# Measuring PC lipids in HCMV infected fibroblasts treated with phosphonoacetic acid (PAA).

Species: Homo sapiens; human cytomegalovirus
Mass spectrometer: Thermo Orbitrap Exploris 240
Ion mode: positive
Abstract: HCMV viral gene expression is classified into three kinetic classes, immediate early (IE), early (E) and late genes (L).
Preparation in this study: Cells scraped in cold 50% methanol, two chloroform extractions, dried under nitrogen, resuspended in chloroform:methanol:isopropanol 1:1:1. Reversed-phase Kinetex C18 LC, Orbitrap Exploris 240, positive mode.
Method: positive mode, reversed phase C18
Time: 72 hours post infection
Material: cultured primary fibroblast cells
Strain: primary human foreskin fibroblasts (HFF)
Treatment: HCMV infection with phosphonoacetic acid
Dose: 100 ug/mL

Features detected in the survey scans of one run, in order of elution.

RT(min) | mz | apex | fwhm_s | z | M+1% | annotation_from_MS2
7.55 | 1488.1001 | 4.0e6 | 5 | 1 | 90 |
7.55 | 1526.1138 | 2.6e6 | 6 | - | - |
7.55 | 706.5737 | 2.4e6 | 10 | 1 | 51 |
7.55 | 1542.1455 | 2.0e6 | 10 | 1 | 112 |
7.55 | 772.0777 | 1.6e6 | 10 | - | - |
7.56 | 768.5890 | 1.4e7 | 10 | 1 | 57 |
7.56 | 792.5539 | 1.1e7 | 6 | 1 | 58 |
7.56 | 766.5357 | 5.4e6 | 8 | 1 | 54 |
7.56 | 739.5467 | 1.2e6 | 11 | - | - |
7.58 | 818.6062 | 3.9e6 | 10 | 1 | 50 |
7.58 | 540.5351 | 3.3e6 | 4 | - | - |
7.58 | 1571.1818 | 2.9e6 | 11 | - | - |
7.58 | 1513.1114 | 2.7e6 | 9 | 1 | 60 |
7.58 | 1569.1673 | 1.2e6 | 17 | - | - |
7.58 | 831.6599 | 9.6e5 | 5 | - | - |
7.59 | 1546.1781 | 2.2e7 | 8 | 1 | 80 |
7.59 | 1528.1263 | 6.6e6 | 8 | 1 | 106 |
7.59 | 1552.1290 | 2.4e6 | 8 | 1 | 86 |
7.59 | 1536.0994 | 2.3e6 | 6 | - | - |
7.59 | 1550.1184 | 1.3e6 | 10 | - | - |
7.61 | 768.5537 | 8.4e7 | 6 | 1 | 43 |
7.61 | 1554.1428 | 4.9e6 | 6 | 1 | 96 |
7.61 | 790.5330 | 3.6e6 | 8 | 1 | 56 |
7.61 | 842.5910 | 2.0e6 | 12 | 1 | 65 | PS 40:3, C46H84NO10P [M+H]+
7.61 | 869.6739 | 1.1e6 | 5 | - | - |
7.63 | 1597.1983 | 1.7e6 | 10 | - | - |
7.63 | 504.3083 | 1.4e6 | 8 | - | - |
7.63 | 1595.1798 | 1.0e6 | 10 | - | - |
7.64 | 786.6004 | 6.4e8 | 10 | 1 | 49 | C44H85NO8P+
7.64 | 1572.1938 | 9.2e6 | 8 | 1 | 117 |
7.64 | 738.5427 | 2.6e6 | 10 | - | - | C42H77NO7P+
7.64 | 480.3083 | 2.4e6 | 9 | - | - | LPE 18:1, C23H46NO7P [M+H]+
7.64 | 1551.1223 | 1.1e6 | 13 | - | - |
7.64 | 1577.1381 | 1.0e6 | 6 | - | - |
7.64 | 676.5275 | 9.8e5 | 6 | - | - |
7.66 | 794.6053 | 2.1e7 | 12 | 1 | 47 |
7.66 | 268.2998 | 6.8e6 | 4 | 1 | 16 | C18H38N+
7.66 | 798.6009 | 5.8e6 | 21 | 1 | 50 | C45H85NO8P+
7.66 | 824.5566 | 3.3e6 | 12 | 1 | 52 |
7.66 | 730.5737 | 1.2e6 | 8 | - | - |
7.67 | 810.6005 | 4.9e7 | 21 | 1 | 50 | C46H84NO8P [M+H]+
7.67 | 732.5896 | 3.8e6 | 12 | 1 | 47 | C41H83NO7P+
7.67 | 1596.1921 | 2.1e6 | 10 | - | - |
7.67 | 563.4667 | 1.3e6 | 6 | - | - |
7.67 | 1598.2021 | 1.2e6 | 10 | - | - |
7.69 | 794.5689 | 6.8e6 | 10 | 1 | 62 | C45H81NO8P+
7.69 | 1108.7706 | 3.2e6 | 4 | 1 | 59 |
7.69 | 944.5570 | 1.2e6 | 13 | - | - |
7.69 | 530.3238 | 1.1e6 | 6 | - | - |
7.69 | 754.5362 | 1.0e6 | 8 | - | - |
7.71 | 638.6556 | 2.1e7 | 5 | 1 | 48 |
7.71 | 726.5431 | 1.9e7 | 6 | 1 | 39 |
7.71 | 830.6387 | 2.3e6 | 10 | - | - |
7.71 | 1512.1352 | 1.6e6 | 9 | 1 | 79 |
7.72 | 537.5351 | 2.7e7 | 5 | 1 | 35 | C34H69N2O2+
7.72 | 624.6400 | 1.3e7 | 6 | 1 | 47 |
7.72 | 596.6086 | 4.8e6 | 5 | 1 | 38 |
7.72 | 610.6242 | 3.7e6 | 5 | 1 | 44 |
7.72 | 610.1842 | 2.0e6 | 4 | 1 | 53 |
7.72 | 748.5251 | 1.9e6 | 6 | 1 | 45 |
7.72 | 1462.1201 | 1.2e6 | 6 | 1 | 79 |
7.74 | 702.5431 | 3.8e7 | 6 | 1 | 41 | C39H77NO7P+
7.74 | 1134.7868 | 1.1e7 | 5 | 1 | 69 |
7.74 | 1156.7682 | 6.1e6 | 6 | 1 | 81 |
7.74 | 724.5251 | 4.2e6 | 8 | 1 | 41 | C39H76NO7P [M+Na]+
7.74 | 1488.1363 | 2.1e6 | 5 | 1 | 99 |
7.74 | 809.6521 | 1.5e6 | 13 | - | - |
7.74 | 1172.7420 | 1.0e6 | 7 | - | - |
7.75 | 860.6169 | 1.3e6 | 16 | 1 | 49 |
7.78 | 774.5409 | 3.2e6 | 10 | 1 | 48 |
7.78 | 1194.8159 | 1.8e6 | 5 | 1 | 104 |
7.78 | 797.6511 | 1.1e6 | 8 | 1 | 46 |
7.80 | 502.2929 | 1.3e6 | 7 | - | - |
7.80 | 720.5546 | 1.0e6 | 6 | 1 | 36 |
7.82 | 774.6006 | 3.6e7 | 12 | 1 | 45 |
7.82 | 836.6162 | 1.2e7 | 17 | 1 | 55 |
7.82 | 759.6368 | 4.9e6 | 10 | 1 | 46 | C43H88N2O6P+
7.82 | 824.6160 | 2.6e6 | 14 | 1 | 53 | C47H87NO8P+
7.82 | 758.6049 | 1.5e6 | 18 | - | - | C43H84NO7P [M+H]+
7.83 | 728.5588 | 1.6e7 | 7 | 1 | 45 |
7.83 | 794.5691 | 6.5e6 | 6 | - | - | C45H81NO8P+
7.83 | 776.5597 | 5.7e6 | 6 | 1 | 60 |
7.83 | 750.5388 | 1.7e6 | 6 | 1 | 46 |
7.86 | 720.5901 | 1.7e7 | 12 | 1 | 48 |
7.86 | 740.5587 | 2.3e6 | 10 | 1 | 60 |
7.86 | 844.6051 | 1.3e6 | 19 | 1 | 44 | PS 40:2, C46H86NO10P [M+H]+
7.86 | 435.3217 | 9.7e5 | 617 | - | - |
7.88 | 752.5589 | 2.4e7 | 11 | 1 | 46 |
7.88 | 792.5514 | 3.0e6 | 7 | 1 | 64 |
7.88 | 1361.8640 | 2.9e6 | 5 | 1 | 95 |
7.88 | 1339.8815 | 1.8e6 | 5 | 1 | 62 |
7.90 | 770.5693 | 3.6e7 | 6 | 1 | 52 |
7.90 | 744.5901 | 1.3e7 | 11 | 1 | 54 |
7.90 | 1498.1193 | 1.7e6 | 5 | 1 | 88 |
7.90 | 1538.1108 | 1.6e6 | 5 | 1 | 102 |
7.90 | 782.6044 | 9.9e5 | 21 | - | - |
7.90 | 667.6707 | 9.5e5 | 4 | - | - |
7.91 | 746.5696 | 1.2e8 | 6 | 1 | 46 |
7.91 | 812.6162 | 4.8e7 | 18 | 1 | 50 | C46H86NO8P [M+H]+
7.91 | 800.6162 | 1.7e7 | 10 | 1 | 41 |
